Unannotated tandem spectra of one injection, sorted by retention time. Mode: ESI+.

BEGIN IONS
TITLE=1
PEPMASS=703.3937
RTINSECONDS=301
86.096 16
86.111 8
132.104 7
184.073 38
185.163 10
213.158 21
215.138 15
229.155 44
243.133 100
244.136 16
249.155 7
261.143 28
262.142 13
342.202 9
345.156 9
356.215 10
374.225 17
487.314 8
505.264 12
516.781 19
517.282 9
573.322 8
573.826 13
616.353 7
618.349 18
637.838 13
638.354 7
638.857 9
END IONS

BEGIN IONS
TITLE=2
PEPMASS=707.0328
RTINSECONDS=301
86.099 15
120.083 8
184.074 19
185.165 9
213.155 6
218.097 6
229.155 100
231.165 7
243.132 26
244.140 5
246.091 12
261.143 22
277.150 7
300.193 8
345.161 9
368.651 6
373.183 16
374.237 7
415.226 8
505.263 9
517.775 6
556.755 6
573.322 7
592.347 5
607.310 8
637.836 6
638.845 6
694.369 7
END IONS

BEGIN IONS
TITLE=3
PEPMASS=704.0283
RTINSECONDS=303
86.097 7
120.081 17
129.103 6
174.087 8
184.073 50
202.082 25
219.076 6
219.149 13
229.153 100
230.157 17
246.090 30
300.192 11
302.154 8
321.154 6
331.138 7
345.157 19
349.150 27
350.149 8
410.191 6
420.243 9
448.219 8
515.224 6
523.307 7
660.855 8
694.351 6
698.030 11
698.338 9
704.033 28
END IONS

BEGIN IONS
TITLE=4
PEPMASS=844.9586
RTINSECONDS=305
86.098 15
227.169 12
245.132 16
346.201 35
388.149 16
428.252 15
501.237 32
614.320 38
615.813 12
660.340 11
663.359 25
664.355 15
672.367 28
672.900 13
717.351 13
727.394 16
728.401 30
728.901 12
729.415 40
730.719 12
730.920 11
779.036 11
786.416 19
786.913 24
836.444 24
841.117 11
843.367 14
844.958 100
END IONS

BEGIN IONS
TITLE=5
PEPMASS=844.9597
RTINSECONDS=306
118.091 12
229.119 16
233.112 20
346.194 44
347.198 21
475.218 14
533.278 12
606.817 14
614.317 12
615.328 17
615.830 20
663.375 22
663.867 28
664.361 15
672.366 22
672.867 34
728.907 41
729.397 26
729.914 19
786.417 35
836.448 21
842.077 12
842.276 13
842.390 13
842.609 13
843.102 12
843.371 17
844.960 100
END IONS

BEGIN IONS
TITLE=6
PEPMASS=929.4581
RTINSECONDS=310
202.098 5
215.100 6
244.136 6
288.203 8
373.190 5
375.169 5
392.183 7
564.347 11
565.312 8
609.343 6
656.300 6
658.019 5
693.314 5
701.516 5
763.792 6
786.422 9
802.245 7
821.947 8
823.715 9
839.145 7
843.378 6
863.412 5
900.055 5
925.016 8
925.181 6
926.995 10
927.475 13
929.454 100
END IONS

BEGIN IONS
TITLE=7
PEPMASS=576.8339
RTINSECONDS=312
86.085 10
103.062 11
110.073 14
120.080 15
136.077 12
155.118 9
200.140 100
201.120 24
227.167 10
228.130 35
284.199 11
287.691 10
300.168 9
338.177 12
341.218 14
344.171 12
356.188 27
358.201 16
388.188 11
459.716 10
469.284 16
474.735 10
517.750 11
530.679 12
545.305 12
552.991 10
563.111 10
570.359 10
END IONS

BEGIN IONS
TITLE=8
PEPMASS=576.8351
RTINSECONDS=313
84.081 17
86.088 11
103.083 10
106.049 9
120.083 31
121.082 23
129.103 13
159.094 13
173.126 11
183.111 13
195.103 9
200.139 100
201.122 18
228.133 38
252.148 9
262.039 11
316.122 9
319.192 12
351.184 13
426.943 9
441.720 10
472.743 9
484.296 11
486.252 10
496.861 11
558.305 10
559.506 11
574.763 13
END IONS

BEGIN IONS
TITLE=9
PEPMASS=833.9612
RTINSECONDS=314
130.068 12
187.140 12
234.116 14
262.118 28
322.139 17
329.133 12
344.212 24
439.720 14
450.236 64
451.237 19
519.208 16
553.324 12
563.320 51
605.153 13
662.383 23
663.375 13
666.286 15
667.282 15
684.852 18
736.638 16
766.421 14
775.464 25
777.459 17
779.370 13
786.445 18
792.414 12
824.961 16
833.967 100
END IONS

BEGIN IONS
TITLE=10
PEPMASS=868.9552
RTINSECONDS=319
159.110 15
267.134 48
381.176 100
382.175 23
494.260 49
495.256 15
550.229 18
585.682 15
613.816 31
614.318 29
621.976 19
647.849 15
670.356 24
670.931 15
671.354 16
672.025 19
702.577 16
777.897 46
778.407 40
778.907 29
798.908 20
842.506 15
851.429 64
851.957 33
852.429 20
860.445 16
860.951 24
861.452 30
END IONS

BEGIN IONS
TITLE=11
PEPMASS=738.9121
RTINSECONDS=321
86.094 26
120.078 13
129.115 15
132.103 10
136.074 15
143.118 15
171.110 9
185.123 10
197.126 22
215.137 11
243.133 100
244.138 10
261.142 77
284.199 17
356.216 14
374.225 23
413.237 11
548.306 10
552.328 15
552.806 18
570.766 12
608.841 48
609.347 19
616.351 11
673.357 9
673.857 14
689.392 10
691.617 11
END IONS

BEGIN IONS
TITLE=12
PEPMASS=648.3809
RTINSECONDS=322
104.052 13
136.080 10
193.085 12
229.155 100
230.155 30
245.133 12
291.135 9
303.192 10
313.239 10
315.159 21
366.176 10
372.190 12
381.190 9
400.250 12
441.231 12
504.250 9
552.311 9
570.358 16
595.297 10
597.641 14
598.353 17
623.339 10
626.352 9
632.057 10
633.840 11
640.358 10
644.361 9
646.608 9
END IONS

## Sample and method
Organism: Homo sapiens
Mass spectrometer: maXis
Material: sputum
Extract: ethyl acetate and methanol
Method: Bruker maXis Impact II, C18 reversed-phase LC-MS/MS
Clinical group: cystic fibrosis
Study: Longitudinal CF Sputum Samples
Tags: Cystic Fibrosis
Repository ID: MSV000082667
